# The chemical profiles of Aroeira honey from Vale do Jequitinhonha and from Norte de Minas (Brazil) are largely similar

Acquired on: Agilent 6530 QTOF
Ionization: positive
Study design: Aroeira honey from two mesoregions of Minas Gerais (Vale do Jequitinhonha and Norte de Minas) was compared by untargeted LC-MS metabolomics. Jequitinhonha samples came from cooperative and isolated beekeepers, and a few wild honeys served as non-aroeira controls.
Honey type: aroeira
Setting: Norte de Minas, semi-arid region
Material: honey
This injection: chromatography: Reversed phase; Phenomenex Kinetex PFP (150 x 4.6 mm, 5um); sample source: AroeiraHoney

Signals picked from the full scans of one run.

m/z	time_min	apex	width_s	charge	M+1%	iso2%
129.053	10.05	9.7e2	6	-	-	-
373.037	10.06	1.2e3	4	-	-	-
147.044	10.06	1.1e3	6	-	-	-
179.071	10.07	3.6e3	4	-	-	-
155.035	10.07	2.4e3	3	-	-	-
127.075	10.07	1.7e3	10	-	-	-
253.098	10.07	1.0e3	5	-	-	-
249.108	10.07	9.8e2	5	-	-	-
209.116	10.08	4.0e3	6	1	21	-
363.199	10.08	2.5e3	5	-	-	-
201.123	10.08	1.7e3	32	-	-	-
308.116	10.08	1.3e3	5	-	-	-
262.108	10.08	1.2e3	4	-	-	-
167.071	10.08	1.1e3	6	-	-	-
367.129	10.09	3.0e3	6	-	-	-
151.113	10.09	2.1e3	5	-	-	-
151.076	10.09	1.3e3	3	-	-	-
259.150	10.09	1.2e3	15	-	-	-
289.126	10.09	1.1e3	9	-	-	-
211.096	10.09	1.1e3	4	-	-	-
217.103	10.10	1.4e3	4	-	-	-
223.065	10.10	9.9e2	17	-	-	-
201.127	10.10	9.9e2	4	-	-	-
150.092	10.10	3.1e3	4	-	-	-
176.072	10.10	2.0e3	4	-	-	-
343.133	10.10	1.5e3	4	-	-	-
292.157	10.10	1.4e3	4	-	-	-
109.066	10.10	1.3e3	18	-	-	-
194.081	10.11	4.1e3	4	1	18	-
383.098	10.11	3.1e3	4	-	-	-
133.064	10.11	2.2e3	3	-	-	-
136.076	10.11	2.1e3	5	-	-	-
423.087	10.11	2.0e3	4	-	-	-
111.088	10.11	1.1e3	9	-	-	-
254.120	10.11	9.5e2	6	-	-	-
132.045	10.12	2.8e3	8	-	-	-
367.076	10.12	2.7e3	7	1	23	-
162.091	10.12	2.4e3	7	-	-	-
148.076	10.12	2.4e3	5	-	-	-
362.198	10.12	2.2e3	3	-	-	-
127.038	10.12	2.0e3	8	-	-	-
114.092	10.12	1.4e3	12	-	-	-
109.028	10.12	1.2e3	18	-	-	-
207.101	10.12	9.8e2	5	-	-	-
206.083	10.13	2.4e3	5	-	-	-
333.148	10.13	1.9e3	5	-	-	-
254.114	10.13	1.3e3	5	-	-	-
300.121	10.14	2.0e3	5	-	-	-
144.080	10.14	9.9e2	6	-	-	-
232.028	10.14	9.6e2	4	-	-	-
476.306	10.15	2.4e3	4	-	-	-
393.207	10.15	1.0e3	4	-	-	-
459.279	10.16	2.2e3	4	-	-	-
333.186	10.16	2.2e3	18	-	-	-
261.123	10.16	1.5e3	15	-	-	-
311.140	10.16	1.1e3	13	-	-	-
167.035	10.16	1.0e3	8	-	-	-
103.055	10.16	1.4e3	5	-	-	-
137.060	10.16	1.3e3	28	-	-	-
308.110	10.16	1.1e3	6	-	-	-
216.126	10.16	1.0e3	5	-	-	-
159.008	10.16	9.9e2	4	-	-	-
425.174	10.16	9.7e2	4	-	-	-
149.058	10.17	1.5e3	4	-	-	-
388.132	10.17	1.1e3	22	-	-	-
309.160	10.18	4.2e3	4	-	-	-
227.111	10.18	2.5e3	6	-	-	-
211.029	10.18	2.3e3	3	-	-	-
279.162	10.18	1.3e3	9	-	-	-
170.997	10.18	1.1e3	15	-	-	-
267.114	10.18	9.7e2	13	-	-	-
381.145	10.19	3.2e3	56	-	-	-
455.182	10.19	3.0e3	5	1	32	-
349.101	10.19	2.6e3	23	-	-	-
134.060	10.19	1.4e3	6	-	-	-
105.035	10.19	1.1e3	6	-	-	-
348.108	10.20	2.2e3	12	-	-	-
213.074	10.20	1.4e3	4	-	-	-
335.101	10.20	1.3e3	7	-	-	-
200.106	10.20	1.3e3	3	-	-	-
137.059	10.20	1.3e3	16	-	-	-
353.151	10.20	1.2e3	7	-	-	-
414.166	10.20	9.6e2	3	-	-	-
297.237	10.21	1.5e3	7	-	-	-
259.154	10.21	1.4e3	8	-	-	-
200.110	10.21	1.2e3	7	-	-	-
167.061	10.21	1.0e3	7	-	-	-
433.140	10.21	1.0e3	4	-	-	-
387.142	10.21	9.8e2	7	-	-	-
495.242	10.22	1.7e3	4	-	-	-
209.154	10.22	1.3e3	4	-	-	-
211.086	10.22	1.3e3	7	-	-	-
241.097	10.22	1.2e3	3	-	-	-
367.127	10.23	1.2e3	2	-	-	-
181.084	10.24	1.2e3	4	-	-	-
283.109	10.24	1.1e3	8	-	-	-
349.181	10.24	1.0e3	3	-	-	-
141.127	10.25	2.7e3	4	-	-	-
339.190	10.25	1.3e3	4	-	-	-
111.010	10.25	1.0e3	10	-	-	-
